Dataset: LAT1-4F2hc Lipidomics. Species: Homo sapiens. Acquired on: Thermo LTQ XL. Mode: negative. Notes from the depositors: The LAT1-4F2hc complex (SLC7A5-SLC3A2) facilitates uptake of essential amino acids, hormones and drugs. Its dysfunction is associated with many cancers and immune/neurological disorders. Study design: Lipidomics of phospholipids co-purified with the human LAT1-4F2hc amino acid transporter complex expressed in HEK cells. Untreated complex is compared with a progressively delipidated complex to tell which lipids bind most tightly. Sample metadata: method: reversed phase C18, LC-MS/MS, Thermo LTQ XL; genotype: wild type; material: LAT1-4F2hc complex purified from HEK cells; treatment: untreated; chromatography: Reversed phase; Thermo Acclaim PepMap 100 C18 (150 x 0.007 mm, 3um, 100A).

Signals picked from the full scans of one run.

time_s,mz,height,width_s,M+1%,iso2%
2594,450.704,6.7e3,31,-,-
2594,700.522,6.1e3,19,-,-
2594,413.730,5.7e3,24,-,-
2594,502.845,5.5e3,13,-,-
2600,1345.556,1.3e4,28,-,-
2601,608.733,9.1e3,32,-,-
2601,687.573,7.1e3,21,-,-
2602,480.966,1.5e4,89,-,-
2602,430.970,1.4e4,37,-,-
2602,588.413,1.3e4,38,-,-
2602,742.533,1.2e4,110,-,-
2602,677.544,7.9e3,38,-,-
2606,1269.535,1.2e4,17,-,-
2615,588.422,1.3e4,12,-,-
2618,1399.119,4.2e4,5,217,-
2618,588.009,9.0e3,22,-,-
2620,1292.062,1.5e4,6,-,-
2622,982.539,2.4e4,13,-,-
2643,1693.765,1.8e4,52,-,-
2643,1694.098,1.3e4,39,-,-
2643,621.281,9.4e3,71,-,-
2643,841.388,8.5e3,36,-,-
2643,1172.063,8.4e3,45,-,-
2652,804.569,1.9e4,83,-,-
2652,1693.428,1.8e4,79,-,-
2652,629.346,1.7e4,144,-,-
2662,487.301,5.6e3,54,-,-
2665,502.222,5.6e3,71,-,-
2681,829.412,1.4e4,158,-,-
2687,729.371,8.7e3,70,-,-
2693,625.288,7.0e3,50,-,-
2697,588.515,1.3e4,12,-,-
2697,588.101,1.0e4,18,-,-
2697,849.887,1.0e4,40,-,-
2698,616.302,9.0e3,81,-,-
2701,886.482,1.2e4,166,-,-
2701,805.572,8.2e3,103,-,-
2701,452.919,6.1e3,39,-,-
2703,830.586,9.5e3,70,-,-
2703,513.310,8.0e3,87,-,-
2705,650.346,7.7e3,31,-,-
2714,409.104,8.4e3,33,-,-
2714,840.884,8.4e3,27,-,-
2715,829.913,1.3e4,100,-,-
2715,776.538,1.0e4,22,-,-
2715,442.494,5.4e3,57,-,-
2721,529.294,1.1e4,64,-,-
2726,1693.426,8.4e3,18,-,-
2761,1299.548,1.5e4,225,-,-
2761,1001.523,8.4e3,58,-,-
2765,1187.978,1.1e4,67,-,-
2765,409.105,7.0e3,92,-,-
2774,1015.503,2.5e4,174,-,-
2774,487.301,7.5e3,36,-,-
2793,1031.499,1.3e4,61,-,-
2797,1178.556,3.6e4,179,-,-
2797,1198.785,8.9e3,37,-,-
2800,1345.554,3.7e4,219,-,-
2800,1269.539,1.3e4,184,-,-
2800,1029.482,1.2e4,65,-,-
2800,1154.079,1.1e4,39,-,-
2800,867.431,8.5e3,44,-,-
2804,829.912,8.3e3,16,-,-
2807,1179.563,1.8e4,153,-,-
2808,1194.552,1.8e4,148,-,-
2808,588.509,1.7e4,6,-,-
2808,621.281,8.0e3,44,-,-
2809,1129.899,1.3e4,257,-,-
2809,853.453,1.0e4,20,-,-
2811,1270.537,8.7e3,16,-,-
2812,1016.506,1.4e4,150,-,-
2812,1300.550,1.2e4,125,-,-
2812,1335.525,1.0e4,15,-,-
2812,1109.314,8.5e3,13,-,-
2817,1161.592,8.3e3,25,-,-
2818,1045.475,1.2e4,21,-,-
2820,1001.523,7.9e3,32,-,-
2825,588.736,1.0e4,12,-,-
2828,1203.553,1.3e4,96,-,-
2835,1193.548,2.9e4,144,-,-
2835,1192.538,1.4e4,115,-,-
2835,1234.571,9.1e3,64,-,-
2835,529.295,7.4e3,41,-,-
2835,409.105,5.3e3,21,-,-
2836,1207.527,1.6e4,166,-,-
2836,1004.563,1.4e4,222,-,-
2837,1163.522,1.2e4,27,-,-
2838,1168.591,9.0e3,24,-,-
2842,1048.530,1.1e4,27,-,-
2843,1191.532,1.9e4,165,-,-
2868,1198.785,7.6e3,39,-,-
2896,1187.989,9.1e3,50,-,-
2902,1335.528,8.3e3,87,-,-
2908,1163.512,1.1e4,23,-,-
2913,1048.531,8.5e3,13,-,-
2914,1203.553,1.1e4,50,-,-
2922,1029.481,9.0e3,12,-,-
2923,1016.506,8.2e3,18,-,-
2931,1048.534,9.6e3,30,-,-
2943,588.901,1.1e4,40,-,-
2956,1130.857,9.2e3,46,-,-
2958,588.693,2.0e4,40,-,-
2967,588.486,8.4e3,40,-,-
2967,529.293,8.2e3,24,-,-
2973,629.345,8.5e3,20,-,-
2986,1164.530,7.7e3,20,-,-
